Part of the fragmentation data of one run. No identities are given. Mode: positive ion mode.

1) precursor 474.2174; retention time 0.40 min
85.024/63; 86.098/257; 91.044/62; 105.033/72; 127.038/75; 132.077/484; 132.101/999; 133.058/70; 133.102/149; 145.047/201
163.058/109; 229.070/65; 265.026/61; 282.076/67

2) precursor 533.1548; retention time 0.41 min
182.034/184; 191.038/483; 200.043/254; 261.028/92; 263.060/327; 272.064/510; 279.037/161; 281.071/249; 321.049/171; 344.088/135
353.092/477; 362.096/999; 363.100/82; 381.068/66

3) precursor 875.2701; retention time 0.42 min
362.096/999; 363.100/89; 533.154/105; 533.659/50

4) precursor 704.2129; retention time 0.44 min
145.049/51; 163.060/166; 325.112/59; 353.091/62; 362.096/337; 365.105/999; 366.108/59

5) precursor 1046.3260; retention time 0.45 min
163.061/70; 325.112/91; 343.124/89; 362.096/999; 363.101/96; 365.105/289; 533.153/412; 533.657/177; 534.159/59

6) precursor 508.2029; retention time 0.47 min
120.081/999; 121.083/61; 131.053/40; 145.050/42; 149.059/46; 166.085/729; 167.091/86; 365.104/153

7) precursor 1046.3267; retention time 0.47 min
163.060/99; 325.112/70; 343.124/54; 362.096/999; 363.100/85; 365.105/152; 533.154/353; 533.654/165; 534.157/55

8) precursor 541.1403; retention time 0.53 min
145.052/147; 186.968/129; 276.998/999; 279.003/176; 280.049/154; 289.001/190; 295.007/191; 319.011/219; 321.025/135; 337.017/189
338.024/130; 349.016/180; 379.032/441; 397.045/510

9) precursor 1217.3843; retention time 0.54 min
163.061/107; 325.111/141; 343.126/122; 360.145/69; 362.097/999; 363.096/139; 364.095/45; 365.106/156; 381.077/64; 533.154/895
533.657/406; 534.157/101; 704.213/83; 876.295/55

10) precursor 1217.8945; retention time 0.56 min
163.061/66; 325.113/139; 343.123/89; 360.152/87; 362.098/999; 363.096/81; 365.103/263; 533.154/835; 533.657/401; 534.158/135
704.213/58; 704.714/63; 705.208/51; 876.292/67

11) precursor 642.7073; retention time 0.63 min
261.025/47; 263.055/91; 272.062/142; 284.999/40; 321.053/71; 344.084/81; 353.092/192; 362.095/999; 363.102/102

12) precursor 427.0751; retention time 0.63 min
94.040/76; 159.000/168; 162.026/80; 171.001/174; 177.003/97; 185.008/92; 189.008/127; 190.008/81; 201.008/144; 207.019/148
219.019/128; 237.043/116; 261.030/415; 279.039/999

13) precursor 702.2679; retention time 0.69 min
145.050/143; 163.060/387; 272.066/78; 281.069/55; 325.112/106; 353.092/152; 362.097/999; 363.100/79; 365.106/160

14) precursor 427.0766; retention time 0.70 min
170.998/120; 182.996/123; 189.005/116; 194.998/124; 203.031/106; 207.017/124; 231.019/81; 237.026/129; 247.044/111; 261.028/818
279.038/999; 297.046/86; 353.091/151; 365.106/78

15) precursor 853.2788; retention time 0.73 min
138.054/97; 163.058/43; 204.087/250; 204.126/42; 365.103/220; 366.110/60; 366.140/72; 435.127/80; 511.163/999; 511.260/46
512.169/199; 603.129/48; 622.024/47

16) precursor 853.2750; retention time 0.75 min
138.058/87; 186.075/72; 187.084/49; 204.085/170; 334.050/50; 365.105/284; 366.140/103; 503.075/41; 511.164/999; 512.166/351
512.223/45; 512.359/48; 513.170/61; 516.071/89

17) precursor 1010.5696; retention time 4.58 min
169.135/361; 183.150/339; 197.127/999; 205.115/397; 230.112/458; 252.107/491; 280.166/517; 325.186/971; 396.223/814; 426.234/567
572.331/349; 729.401/367; 862.479/541; 934.522/382

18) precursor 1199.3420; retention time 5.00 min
183.148/233; 211.145/214; 226.115/710; 244.162/193; 323.171/397; 436.258/338; 469.283/227; 511.289/400; 624.366/325; 687.383/999
687.882/488; 688.389/214; 697.380/221; 1059.624/263

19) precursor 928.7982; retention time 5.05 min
110.072/231; 181.098/198; 183.153/240; 197.129/161; 211.146/233; 226.120/999; 227.120/196; 323.169/364; 327.167/152; 354.175/272
507.229/168; 508.222/174; 624.367/189; 640.373/152

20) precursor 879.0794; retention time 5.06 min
110.071/354; 169.135/189; 183.148/716; 197.124/218; 211.147/510; 226.118/999; 323.170/356; 327.169/225; 379.172/207; 436.259/206
507.220/196; 511.289/192; 624.374/282; 753.433/191

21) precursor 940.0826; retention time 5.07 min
110.070/131; 183.149/383; 184.153/152; 211.145/357; 226.118/999; 323.169/416; 339.201/150; 354.174/186; 448.229/179; 470.248/134
484.786/133; 507.224/247; 624.363/234; 640.374/205

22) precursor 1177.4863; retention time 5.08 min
183.148/166; 211.146/133; 226.119/999; 309.156/110; 323.170/296; 327.167/135; 341.183/414; 342.187/121; 436.254/122; 511.289/111
626.374/121; 905.479/130; 906.489/120; 1059.621/146

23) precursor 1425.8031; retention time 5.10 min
183.149/301; 211.144/258; 226.118/999; 323.171/217; 327.167/169; 408.258/221; 436.255/697; 437.259/157; 470.245/159; 511.288/276
598.305/164; 624.372/295; 640.376/207; 1190.422/169

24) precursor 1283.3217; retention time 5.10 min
183.149/448; 211.143/392; 226.117/999; 327.166/263; 436.257/902; 487.268/285; 511.285/416; 598.309/412; 599.299/260; 624.375/288
640.379/336; 662.423/271; 697.382/259; 1059.620/429

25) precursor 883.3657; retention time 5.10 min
110.070/197; 183.149/470; 198.121/351; 211.145/377; 226.116/999; 323.174/164; 339.202/183; 341.176/333; 436.254/171; 470.249/152
507.224/201; 511.286/182; 533.310/192; 640.375/198

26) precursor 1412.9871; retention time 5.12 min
226.118/758; 323.170/138; 341.181/999; 342.188/234; 436.257/144; 437.263/135; 533.308/171; 537.302/81; 624.377/97; 887.494/90
905.491/90; 906.489/99; 1245.656/202; 1246.661/118

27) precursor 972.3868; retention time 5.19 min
101.073/320; 155.117/352; 183.148/525; 198.124/289; 203.120/483; 211.142/314; 226.118/999; 280.165/230; 323.174/256; 354.177/231
418.763/242; 436.251/367; 697.370/282; 836.527/244

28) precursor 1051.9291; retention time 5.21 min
155.119/482; 183.148/484; 197.129/325; 203.121/563; 211.145/278; 226.117/999; 323.171/465; 354.178/217; 436.258/252; 511.288/394
552.315/239; 598.302/305; 624.364/382; 862.476/241

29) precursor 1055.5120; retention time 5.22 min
129.103/329; 183.147/809; 198.126/350; 203.123/513; 211.144/353; 226.117/999; 323.170/583; 354.177/315; 436.256/310; 438.307/311
511.285/321; 598.307/305; 862.480/350; 947.545/319

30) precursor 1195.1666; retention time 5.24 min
183.149/714; 211.144/350; 226.118/999; 268.129/771; 286.139/748; 323.171/440; 327.167/366; 371.227/370; 381.212/615; 399.224/756
436.253/601; 470.242/389; 511.288/321; 862.478/324

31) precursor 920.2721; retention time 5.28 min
183.147/547; 198.124/340; 211.144/554; 226.117/999; 226.155/254; 309.157/294; 327.164/208; 354.176/301; 381.211/190; 453.246/211
507.224/215; 598.311/246; 624.370/318; 640.381/223

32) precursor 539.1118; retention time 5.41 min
149.012/84; 158.985/60; 173.005/60; 188.950/59; 308.090/65; 361.065/54; 400.005/58; 452.094/54; 480.098/253; 481.114/57
509.119/55; 511.094/60; 537.091/200; 539.109/999

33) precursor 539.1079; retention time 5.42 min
126.094/80; 258.918/89; 281.020/81; 285.991/78; 317.045/68; 374.071/122; 392.392/88; 452.080/75; 480.104/125; 482.085/90
483.107/152; 512.969/68; 537.103/70; 539.108/999

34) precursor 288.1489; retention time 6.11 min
109.090/57; 116.982/74; 165.013/54; 195.124/60; 211.097/286; 229.110/339; 233.067/101; 247.122/378; 248.126/115; 249.155/73
265.132/999; 267.138/59; 269.001/62; 283.144/123

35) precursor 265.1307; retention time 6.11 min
127.040/35; 145.016/37; 164.044/35; 170.078/42; 207.182/40; 209.051/43; 211.101/92; 216.938/40; 229.112/164; 247.124/492
248.133/52; 248.269/37; 262.883/38; 265.133/999

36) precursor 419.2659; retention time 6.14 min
112.994/100; 149.058/71; 170.973/69; 190.962/65; 211.102/95; 229.110/149; 247.119/600; 265.132/999; 266.133/71; 273.033/72
283.137/141; 293.139/74; 363.064/74; 404.989/67

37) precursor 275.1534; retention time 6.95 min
84.964/21; 151.028/18; 161.013/17; 180.071/18; 189.045/21; 195.091/32; 222.942/18; 239.132/192; 240.136/45; 241.124/19
257.105/19; 257.142/310; 266.151/17; 275.153/999

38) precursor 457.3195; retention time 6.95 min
239.132/139; 257.143/216; 258.146/42; 275.153/999; 276.156/164; 277.183/67; 293.164/373; 294.168/75; 311.171/58

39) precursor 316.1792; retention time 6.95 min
149.059/55; 233.109/41; 239.130/280; 240.140/47; 257.142/348; 275.152/999; 276.153/248; 293.163/396; 294.165/47; 311.173/41

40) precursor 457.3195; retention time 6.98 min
239.130/184; 257.144/232; 275.152/999; 276.155/160; 277.185/62; 293.164/405

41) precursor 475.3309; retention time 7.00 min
144.991/49; 151.043/59; 191.032/49; 212.874/52; 214.024/51; 239.134/125; 257.143/380; 274.031/55; 275.152/999; 276.159/170
293.160/352; 315.058/51; 465.185/75; 473.334/70

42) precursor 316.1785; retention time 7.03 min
117.000/47; 239.130/125; 241.111/49; 252.078/50; 253.095/54; 257.143/259; 265.135/55; 269.086/53; 275.153/999; 276.160/195
291.122/51; 293.164/458; 294.168/77; 316.179/68

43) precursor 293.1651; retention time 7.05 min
91.055/54; 98.989/54; 123.026/57; 213.123/58; 232.923/50; 239.135/144; 240.138/54; 257.141/239; 258.145/50; 266.950/45
275.152/999; 276.153/176; 276.233/50; 293.162/172

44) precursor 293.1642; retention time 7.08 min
98.984/58; 126.983/55; 239.135/184; 253.076/68; 255.024/65; 257.140/78; 264.333/57; 268.172/54; 275.153/999; 276.153/208
276.189/68; 278.154/63; 291.125/54; 293.161/506

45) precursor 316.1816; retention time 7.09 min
121.950/71; 144.998/62; 149.062/192; 152.017/70; 163.111/74; 175.995/62; 177.158/62; 196.933/73; 225.079/71; 239.133/293
257.141/134; 275.154/999; 293.167/313; 312.164/65

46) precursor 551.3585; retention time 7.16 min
150.058/66; 227.926/58; 229.079/54; 259.118/65; 265.009/59; 266.947/65; 305.085/59; 365.107/53; 401.019/54; 442.990/59
465.037/62; 468.779/59; 511.980/53; 551.354/999

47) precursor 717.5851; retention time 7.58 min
123.081/61; 146.981/65; 184.071/999; 190.969/82; 321.126/62; 365.109/73; 438.933/74; 464.306/66; 491.931/78; 514.028/74
575.506/64; 577.520/283; 578.532/194; 622.372/74

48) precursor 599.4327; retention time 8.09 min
319.193/257; 320.198/45; 337.205/999; 338.207/235; 355.216/148

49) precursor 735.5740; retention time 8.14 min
184.073/739; 185.075/67; 379.281/999; 380.284/164

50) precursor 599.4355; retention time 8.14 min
319.191/321; 320.196/105; 337.203/999; 338.209/216; 355.215/269

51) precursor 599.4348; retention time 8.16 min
319.195/306; 320.198/58; 337.205/999; 338.207/152; 355.216/215; 356.219/42

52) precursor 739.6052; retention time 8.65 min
120.965/97; 135.080/77; 184.073/437; 185.076/84; 186.079/138; 381.296/999; 382.304/329; 439.376/85; 536.554/91; 577.514/138
599.503/244; 600.495/104; 601.510/100; 603.536/290

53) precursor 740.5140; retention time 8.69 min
109.099/42; 164.009/78; 184.072/189; 308.293/84; 313.283/60; 381.297/55; 382.303/62; 577.513/80; 599.506/137; 601.508/101
602.520/67; 603.533/999; 604.540/61; 740.519/65

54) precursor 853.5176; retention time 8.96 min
104.109/48; 184.072/106; 246.910/63; 268.004/41; 275.965/42; 303.992/46; 305.981/999; 306.980/54; 676.504/55; 677.507/41
788.516/53; 851.518/53; 853.524/152

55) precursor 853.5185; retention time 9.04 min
104.106/64; 184.074/45; 206.052/47; 284.002/50; 289.985/57; 303.986/89; 305.981/999; 306.977/99; 568.514/43; 676.517/43
851.528/40; 853.510/254

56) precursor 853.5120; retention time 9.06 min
104.109/52; 184.072/99; 206.054/100; 268.001/61; 284.007/89; 305.981/999; 306.982/201; 308.003/60; 478.327/61; 551.493/56
676.500/53; 788.513/68; 851.536/68; 853.515/198

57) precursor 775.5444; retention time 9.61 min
117.106/78; 175.133/83; 184.073/999; 185.077/143; 233.180/73; 387.292/159; 389.303/97; 448.291/72; 505.337/78; 545.369/70
631.572/163; 633.585/158; 679.459/88; 737.513/81

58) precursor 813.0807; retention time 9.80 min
117.090/55; 175.133/70; 184.073/999; 233.173/54; 389.250/56; 447.296/48; 563.380/45; 621.420/48; 679.460/46

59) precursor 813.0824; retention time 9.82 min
115.075/45; 117.091/67; 184.073/999; 185.077/46; 233.174/54; 389.247/75; 447.293/75; 505.334/66; 563.370/63; 621.419/59
680.464/47; 737.504/79

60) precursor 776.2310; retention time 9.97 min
184.074/382; 223.064/515; 224.067/221; 281.051/172; 285.012/188; 299.060/667; 300.063/162; 303.027/240; 355.069/999; 356.071/444
357.069/194; 359.028/513; 371.102/199; 429.091/199

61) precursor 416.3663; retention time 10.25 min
123.081/65; 150.067/268; 151.075/999; 152.080/78; 158.078/41; 164.084/47; 173.096/46; 177.091/87; 191.106/255; 192.112/45
205.123/60; 416.363/303

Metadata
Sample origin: Homo sapiens
Mass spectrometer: maXis
Sample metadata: material: breast milk; extract: methanol-water (4:1); clinical group: healthy; method: positive ESI, C18 RP-UPLC, maXis Impact, 5 uL injection
Accession: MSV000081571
